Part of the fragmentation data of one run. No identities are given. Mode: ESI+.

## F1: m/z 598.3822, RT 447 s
#Product m/z,intensity
103.0813,0.02
117.0936,0.03
131.0745,0.09
133.0801,0.02
230.1178,0.01
233.1787,0.02
288.1628,0.02
562.3734,0.14
562.8721,0.08
563.3798,0.05
569.8823,0.02
598.3831,1.00

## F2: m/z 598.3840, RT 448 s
#Product m/z,intensity
117.0957,0.03
131.0749,0.06
175.1364,0.03
279.2350,0.01
313.1959,0.01
337.2550,0.01
389.2586,0.01
419.2263,0.01
562.3749,0.11
562.8726,0.05
563.3689,0.02
569.3784,0.02
595.3500,0.01
598.3828,1.00

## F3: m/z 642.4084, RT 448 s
#Product m/z,intensity
103.0447,0.01
108.0929,0.02
117.0955,0.02
131.0746,0.03
165.0950,0.10
175.1380,0.03
469.3659,0.14
470.3708,0.04
606.4066,0.04
606.9023,0.04
607.4018,0.01
613.9061,0.02
623.3608,0.02
642.4098,1.00

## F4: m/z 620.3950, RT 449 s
#Product m/z,intensity
103.0444,0.02
117.0955,0.03
131.0769,0.05
165.0908,0.01
175.1363,0.02
233.1800,0.01
371.2083,0.02
389.2578,0.01
429.2836,0.01
540.0007,0.01
584.3847,0.07
584.8870,0.05
585.3911,0.02
620.3954,1.00

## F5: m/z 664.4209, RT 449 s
#Product m/z,intensity
117.0952,0.06
131.0742,0.02
133.0903,0.02
175.1387,0.02
233.1822,0.02
377.1866,0.02
609.3477,0.02
628.4101,0.04
628.9067,0.02
635.4122,0.02
635.9315,0.02
661.4092,0.02
661.4633,0.02
664.4224,1.00

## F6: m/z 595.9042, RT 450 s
#Product m/z,intensity
103.0422,0.31
117.0954,1.00
131.0743,0.55
147.0692,0.25
175.1378,0.55
193.0708,0.29
361.1837,0.33
419.2262,0.32
429.2830,0.32
562.3676,0.83
562.8762,0.57
569.3779,0.51
569.8877,0.43
593.3419,0.53

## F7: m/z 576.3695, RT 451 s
#Product m/z,intensity
87.0480,0.01
103.0443,0.01
117.0952,0.03
131.0754,0.02
175.1382,0.01
375.2042,0.02
433.2462,0.02
540.3589,0.03
540.8616,0.01
541.3632,0.02
547.3679,0.03
547.8636,0.02
549.3224,0.02
576.3690,1.00

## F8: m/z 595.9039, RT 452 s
#Product m/z,intensity
117.0960,1.00
131.0746,0.31
175.1377,0.74
233.1776,0.39
255.1612,0.32
313.1990,0.34
361.1832,0.37
477.2661,0.39
535.3157,0.31
562.3704,0.65
562.8705,0.43
569.3762,0.60
569.8768,0.51
593.3456,0.37

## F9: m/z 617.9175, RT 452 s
#Product m/z,intensity
117.0954,0.92
131.0725,0.42
165.0948,0.41
175.1378,0.72
233.1774,0.48
313.2016,0.41
347.1731,0.61
463.2479,0.42
584.3822,1.00
591.3952,0.36
591.8946,0.62
614.4025,0.90
615.4152,0.33
616.3477,0.58

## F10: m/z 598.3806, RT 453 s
#Product m/z,intensity
117.0952,0.03
175.1397,0.01
361.1904,0.02
389.2555,0.01
419.2272,0.02
477.2688,0.02
535.3074,0.02
562.3792,0.02
563.3740,0.01
569.3790,0.02
570.3828,0.01
593.3569,0.02
595.4548,0.01
598.3823,1.00

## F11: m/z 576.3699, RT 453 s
#Product m/z,intensity
103.0437,0.01
117.0951,0.03
175.1361,0.02
233.1784,0.01
276.0724,0.01
313.2015,0.01
375.1992,0.02
433.2392,0.01
491.2866,0.01
540.3588,0.02
540.8540,0.01
547.3639,0.01
547.8616,0.01
576.3699,1.00

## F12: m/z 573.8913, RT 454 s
#Product m/z,intensity
117.0958,0.59
131.0756,0.34
157.1249,0.41
161.0836,0.36
175.1377,0.88
276.0685,0.50
375.1998,0.62
389.2558,0.34
433.2425,0.37
491.2831,0.40
540.3604,0.56
547.3713,1.00
547.8677,0.51
549.3271,0.43

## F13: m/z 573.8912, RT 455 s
#Product m/z,intensity
103.0441,0.66
117.0946,1.00
131.0708,0.28
175.1357,0.31
233.1733,0.40
276.0678,0.50
317.1593,0.31
375.2022,0.53
389.2518,0.36
433.2423,0.92
491.2834,0.47
540.3617,0.35
547.3635,0.86
547.8715,0.47

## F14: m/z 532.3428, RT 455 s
#Product m/z,intensity
131.0762,0.08
496.3328,0.46
496.8376,0.19
497.3344,0.14
532.3445,1.00

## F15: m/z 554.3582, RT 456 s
#Product m/z,intensity
99.0853,0.01
117.0592,0.01
117.0958,0.02
131.0831,0.01
389.2237,0.02
389.2536,0.02
447.2662,0.02
505.2908,0.01
518.3532,0.02
525.3510,0.05
525.8485,0.02
526.3489,0.01
551.3427,0.02
554.3555,1.00

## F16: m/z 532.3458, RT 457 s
#Product m/z,intensity
496.3317,0.61
496.8369,0.21
525.2928,0.07
529.3566,0.11
532.3408,1.00

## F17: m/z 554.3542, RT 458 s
#Product m/z,intensity
117.0581,0.01
175.1349,0.01
233.1774,0.01
331.2059,0.01
389.2120,0.02
447.2563,0.02
448.2573,0.02
505.2971,0.02
518.3405,0.01
525.3535,0.06
525.8566,0.03
526.3591,0.01
551.3596,0.01
554.3560,1.00

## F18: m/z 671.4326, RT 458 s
#Product m/z,intensity
117.0965,0.04
131.0740,0.18
175.1335,0.02
186.1293,0.02
187.1095,0.03
189.1167,0.04
279.2332,0.03
461.2764,0.02
635.4160,0.14
635.8615,0.02
635.9227,0.04
636.4266,0.04
671.4284,1.00

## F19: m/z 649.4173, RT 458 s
#Product m/z,intensity
81.0373,0.02
99.0854,0.02
103.0800,0.03
117.0956,0.02
131.0752,0.17
255.1558,0.02
259.1428,0.02
279.2326,0.02
613.4031,0.12
613.9044,0.12
614.4105,0.04
646.3884,0.02
647.4355,0.02
649.4175,1.00

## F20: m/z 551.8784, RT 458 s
#Product m/z,intensity
99.0846,0.40
117.0951,0.51
175.1363,0.58
331.1772,0.57
371.2454,0.37
389.2108,0.46
447.2519,0.44
517.3530,0.33
518.3547,0.42
525.3583,1.00
525.8612,0.68
526.3558,0.34

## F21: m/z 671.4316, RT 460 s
#Product m/z,intensity
89.0655,0.02
103.0811,0.03
117.0946,0.05
131.0744,0.03
175.1338,0.04
187.1116,0.03
233.1792,0.02
333.1621,0.02
348.2892,0.03
635.4175,0.04
635.9157,0.03
642.4247,0.02
669.4345,0.02
671.4294,1.00

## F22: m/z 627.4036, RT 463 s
#Product m/z,intensity
117.0955,0.02
131.0752,0.02
157.1097,0.01
175.1377,0.02
233.1766,0.02
313.2047,0.01
361.1817,0.01
419.2284,0.01
591.3851,0.02
591.8925,0.02
593.3481,0.01
598.3962,0.02
598.9014,0.01
627.4025,1.00

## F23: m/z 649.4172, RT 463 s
#Product m/z,intensity
117.0943,0.04
131.0749,0.02
175.1376,0.04
233.1802,0.01
347.1665,0.01
405.2143,0.01
463.2582,0.02
471.3856,0.01
579.3323,0.01
613.4042,0.01
620.4152,0.03
637.3778,0.01
647.4432,0.02
649.4167,1.00

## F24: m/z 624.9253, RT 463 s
#Product m/z,intensity
108.0905,0.19
117.0952,0.61
131.0741,0.17
175.1362,0.44
233.1788,0.37
361.1875,0.33
419.2300,0.22
591.8939,0.17
593.3471,0.26
598.4004,0.35
598.8956,0.22
621.4155,0.31
622.0303,1.00
623.0269,0.29

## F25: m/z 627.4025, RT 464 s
#Product m/z,intensity
103.0423,0.01
117.0955,0.05
175.1375,0.03
233.1754,0.01
361.1871,0.02
389.2503,0.01
419.2274,0.02
477.2683,0.02
535.3141,0.02
591.3920,0.01
593.3544,0.02
598.4016,0.04
598.9012,0.02
627.4025,1.00

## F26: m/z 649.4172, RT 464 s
#Product m/z,intensity
117.0956,0.06
175.1373,0.03
233.1781,0.02
347.1678,0.03
405.2096,0.02
471.3853,0.05
472.3833,0.01
579.3389,0.02
613.9088,0.02
620.4147,0.03
620.9152,0.02
637.3804,0.02
647.4167,0.02
649.4159,1.00

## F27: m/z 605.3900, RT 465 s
#Product m/z,intensity
87.0478,0.01
108.0910,0.01
117.0946,0.03
165.0953,0.11
175.1346,0.02
317.1558,0.02
375.2042,0.01
433.2455,0.01
569.8721,0.01
576.3873,0.02
576.8873,0.02
602.3886,0.02
603.4079,0.01
605.3904,1.00

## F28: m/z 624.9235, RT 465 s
#Product m/z,intensity
103.0457,0.23
117.0953,0.56
131.0759,0.22
157.1268,0.29
175.1373,0.48
186.1281,0.22
361.1845,0.34
477.2715,0.29
535.3054,0.26
598.4012,0.56
598.8943,0.43
621.4160,0.27
622.0290,1.00
623.0336,0.30

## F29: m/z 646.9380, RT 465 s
#Product m/z,intensity
103.0441,0.46
117.0974,0.53
175.1357,0.73
331.2185,0.41
389.2528,0.27
405.2043,0.41
447.2873,0.27
471.3816,1.00
472.3797,0.40
579.3226,0.27
620.4156,0.56
637.3742,0.42
643.4311,0.91
643.9318,0.62

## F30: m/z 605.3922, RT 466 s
#Product m/z,intensity
103.0442,0.02
108.0910,0.01
115.0803,0.01
117.0960,0.03
165.0952,0.10
175.1378,0.02
375.2024,0.02
389.2543,0.02
433.2426,0.02
491.2854,0.01
576.3879,0.02
576.8879,0.02
603.3976,0.01
605.3895,1.00

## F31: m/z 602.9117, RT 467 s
#Product m/z,intensity
103.0445,0.57
108.0915,0.33
117.0942,0.87
165.0947,1.00
175.1357,0.72
313.2003,0.37
317.1609,0.43
375.2006,0.33
389.2552,0.34
433.2426,0.35
491.2770,0.34
550.3289,0.32
576.3889,0.59
576.8822,0.53

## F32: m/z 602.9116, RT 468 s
#Product m/z,intensity
103.0433,0.92
117.0968,1.00
165.0950,0.64
175.1373,0.62
375.2029,0.55
389.2510,0.58
433.2444,0.74
491.2789,0.72
505.3340,0.48
549.3234,0.76
576.3882,0.97
576.8909,0.57
599.4054,0.63
601.3642,0.57

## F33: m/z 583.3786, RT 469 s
#Product m/z,intensity
99.0853,0.02
117.0603,0.02
131.0749,0.02
233.1770,0.01
313.2019,0.01
389.2129,0.01
389.2519,0.02
505.3082,0.01
506.3221,0.01
547.3672,0.02
554.3774,0.05
554.8795,0.02
555.3756,0.02
583.3755,1.00

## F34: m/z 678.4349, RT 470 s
#Product m/z,intensity
103.0829,0.04
117.0965,0.06
131.0752,0.23
157.1053,0.03
165.0922,0.04
175.1380,0.04
327.1789,0.05
642.4248,0.18
642.9244,0.11
643.4367,0.04
674.9117,0.04
675.4641,0.04
676.4230,0.19
678.4362,1.00

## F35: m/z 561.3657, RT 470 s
#Product m/z,intensity
131.0769,0.07
175.1403,0.06
403.2345,0.08
510.1078,0.05
519.3074,0.06
525.3497,0.30
525.8530,0.24
526.3594,0.08
558.0248,0.17
558.3570,0.30
558.6917,0.12
559.0322,0.07
559.3723,0.12
561.3632,1.00

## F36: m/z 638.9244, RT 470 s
#Product m/z,intensity
117.0948,0.28
131.0739,0.79
175.1368,0.35
277.2209,0.23
337.2411,0.27
463.2529,0.29
599.4044,0.37
605.3921,1.00
605.8920,1.00
606.3944,0.27
635.4106,0.53
635.8934,0.52
636.4089,0.25
637.3768,0.47

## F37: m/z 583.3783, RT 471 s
#Product m/z,intensity
99.0862,0.02
117.0590,0.01
117.0973,0.05
175.1358,0.03
223.1138,0.01
331.2072,0.01
389.2162,0.03
447.2535,0.01
505.3087,0.02
528.0239,0.01
554.3754,0.06
554.8812,0.03
563.3439,0.02
583.3776,1.00

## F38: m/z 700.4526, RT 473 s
#Product m/z,intensity
117.0942,0.05
157.1077,0.02
175.1377,0.06
186.1275,0.02
233.1768,0.02
255.1603,0.02
313.2086,0.02
389.2507,0.03
447.2964,0.02
449.2451,0.02
623.3620,0.02
671.4559,0.02
671.9542,0.02
700.4503,1.00

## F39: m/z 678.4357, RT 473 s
#Product m/z,intensity
87.0502,0.02
99.0844,0.02
103.0440,0.02
108.0899,0.02
117.0961,0.08
131.0741,0.04
175.1364,0.06
291.2270,0.02
463.2515,0.02
642.4247,0.04
649.9301,0.02
675.4462,0.02
676.4158,0.02
678.4370,1.00

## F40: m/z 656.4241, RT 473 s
#Product m/z,intensity
103.0442,0.04
108.0929,0.01
115.0798,0.01
117.0938,0.04
131.0765,0.02
175.1372,0.04
233.1785,0.01
594.3586,0.01
596.3873,0.01
620.4152,0.05
620.9169,0.04
627.4215,0.01
653.4130,0.01
656.4240,1.00

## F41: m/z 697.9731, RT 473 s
#Product m/z,intensity
99.0848,0.26
103.0439,0.28
117.0948,1.00
131.0746,0.27
157.1261,0.28
175.1366,0.67
233.1799,0.27
291.2205,0.22
391.1993,0.48
623.3546,0.30
681.4066,0.43
694.4620,0.62
694.9680,0.30
695.4572,0.25

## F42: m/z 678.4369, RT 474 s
#Product m/z,intensity
81.0373,0.01
99.0851,0.01
103.0458,0.02
117.0946,0.05
175.1372,0.05
233.1772,0.02
331.2127,0.01
405.2118,0.02
463.2503,0.01
642.4236,0.01
642.9271,0.02
649.4321,0.02
649.9453,0.02
678.4374,1.00

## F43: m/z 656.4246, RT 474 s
#Product m/z,intensity
103.0444,0.01
115.0815,0.01
117.0951,0.03
131.0734,0.02
157.1256,0.01
175.1357,0.05
255.1600,0.01
419.2262,0.01
535.3190,0.01
620.4120,0.02
620.9086,0.02
627.9204,0.01
651.3879,0.02
656.4229,1.00

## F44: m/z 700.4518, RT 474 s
#Product m/z,intensity
103.0428,0.02
117.0952,0.05
131.0734,0.02
175.1366,0.04
186.1261,0.02
233.1794,0.02
333.1579,0.02
389.2543,0.02
449.2373,0.02
565.3252,0.02
623.3629,0.02
671.4458,0.02
681.4037,0.02
700.4496,1.00

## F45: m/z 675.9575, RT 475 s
#Product m/z,intensity
103.0438,0.49
108.0904,0.56
117.0955,0.96
131.0760,0.57
157.1080,0.81
175.1366,1.00
233.1775,0.64
313.1993,0.54
347.1704,0.58
389.2539,0.55
405.2110,0.56
463.2550,0.60
521.2964,0.60
672.4559,0.60

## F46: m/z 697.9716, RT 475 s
#Product m/z,intensity
117.0956,0.83
157.1058,0.42
175.1369,0.38
186.1295,0.23
233.1786,0.23
333.1534,0.22
391.1971,0.29
449.2380,0.20
565.3268,0.20
623.3610,0.22
681.4062,0.29
693.9659,0.24
694.4648,1.00
694.9705,0.27

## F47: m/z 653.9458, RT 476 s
#Product m/z,intensity
87.0496,0.22
103.0435,0.40
117.0967,1.00
175.1364,0.65
233.1782,0.32
331.2115,0.22
389.2554,0.29
419.2239,0.45
477.2644,0.25
593.3530,0.26
620.4122,0.32
627.4206,0.32
627.9241,0.22
651.4037,0.27

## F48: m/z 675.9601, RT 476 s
#Product m/z,intensity
99.0865,0.19
103.0439,0.18
117.0958,1.00
157.1102,0.23
175.1371,0.40
233.1795,0.30
289.1302,0.18
313.1979,0.19
389.2530,0.19
405.2075,0.22
463.2524,0.19
521.2896,0.27
649.4319,0.30
672.4437,0.47

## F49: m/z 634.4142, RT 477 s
#Product m/z,intensity
87.0490,0.02
99.0854,0.02
108.0911,0.02
117.0955,0.05
175.1359,0.02
233.1777,0.03
375.1949,0.02
433.2433,0.02
491.2873,0.02
549.3234,0.02
598.3978,0.02
605.4060,0.02
631.4051,0.02
634.4106,1.00

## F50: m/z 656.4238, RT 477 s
#Product m/z,intensity
103.0447,0.02
117.0958,0.03
157.1078,0.02
175.1360,0.03
233.1783,0.01
361.1858,0.02
419.2244,0.02
447.2943,0.01
477.2673,0.02
535.3068,0.02
593.3478,0.02
627.4243,0.02
651.3941,0.02
656.4249,1.00

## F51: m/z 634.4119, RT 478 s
#Product m/z,intensity
108.0895,0.02
115.0799,0.02
117.0944,0.03
157.1070,0.02
157.1277,0.02
175.1367,0.03
233.1774,0.02
375.2054,0.01
433.2393,0.02
491.2885,0.02
605.4098,0.02
607.3682,0.02
631.4124,0.02
634.4113,1.00

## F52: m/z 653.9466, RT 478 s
#Product m/z,intensity
99.0846,0.51
103.0418,0.40
117.0962,0.78
157.1244,0.40
175.1368,1.00
233.1758,0.46
313.2034,0.43
361.1867,0.35
477.2675,0.45
535.3073,0.65
593.3508,0.34
650.4362,0.47
651.3967,0.48
652.3990,0.36

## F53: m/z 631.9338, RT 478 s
#Product m/z,intensity
103.0433,0.66
108.0908,0.36
117.0967,0.77
131.0742,0.48
157.1273,0.43
175.1379,1.00
233.1797,0.48
375.2015,0.37
389.2487,0.37
433.2387,0.60
491.2832,0.57
549.3271,0.48
605.4135,0.67
607.3736,0.38

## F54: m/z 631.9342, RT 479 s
#Product m/z,intensity
99.0880,0.32
103.0445,0.44
117.0960,1.00
157.1276,0.25
175.1388,0.61
233.1775,0.33
375.2057,0.56
433.2439,0.34
491.2807,0.50
549.3245,0.26
605.4072,0.36
607.3597,0.35
628.4221,0.44
628.9201,0.31

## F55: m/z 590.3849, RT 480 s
#Product m/z,intensity
117.0959,0.16
131.0752,0.09
175.1400,0.05
331.2111,0.05
411.3640,0.08
554.3741,0.40
554.8740,0.25
555.3820,0.08
587.4048,0.05
590.3818,1.00

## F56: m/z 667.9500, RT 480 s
#Product m/z,intensity
87.0500,0.31
117.0982,0.39
131.0741,0.65
157.1107,0.32
175.1365,0.51
449.2748,0.32
521.2947,0.37
634.4112,0.98
634.9111,1.00
635.4103,0.36
664.4108,0.77
664.9114,0.88
665.4080,0.40
665.5008,0.53

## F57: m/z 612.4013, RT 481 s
#Product m/z,intensity
117.0593,0.01
117.0950,0.03
131.0719,0.02
157.1288,0.02
175.1385,0.04
233.1808,0.02
279.2325,0.02
389.2588,0.02
505.3011,0.02
505.3376,0.01
576.3752,0.02
583.3951,0.05
583.8929,0.03
612.3979,1.00

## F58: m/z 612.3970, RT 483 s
#Product m/z,intensity
117.0952,0.04
131.0751,0.02
175.1339,0.02
233.1798,0.02
279.2344,0.02
389.2121,0.02
389.2487,0.02
447.2624,0.02
505.3075,0.02
563.3380,0.02
583.3986,0.04
583.8873,0.03
609.4338,0.02
612.3979,1.00

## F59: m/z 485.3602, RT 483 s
#Product m/z,intensity
165.0957,0.04
197.0838,0.09
321.2780,0.40
322.2922,0.06
482.3562,0.05
483.3825,0.46
485.3599,1.00

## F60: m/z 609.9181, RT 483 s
#Product m/z,intensity
87.0492,0.40
117.0947,1.00
175.1349,0.54
325.2090,0.30
326.2224,0.33
389.2196,0.46
389.2486,0.41
447.2615,0.32
471.3717,0.35
505.3040,0.36
563.3481,0.39
583.3971,0.92
606.9174,0.32
607.3973,0.64

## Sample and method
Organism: Mus musculus
Instrument: impact
Run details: treatment: Trypanosoma cruzi infection (CL+Luc); latitude and longitude as deposited: 32.84 N, 117.26 W; infection phase: pre; method: LC-MS C18 positive ESI, maXis Impact; time: day 0 post-infection; extract: 50% methanol; material: feces; health: Chagas disease (infected)
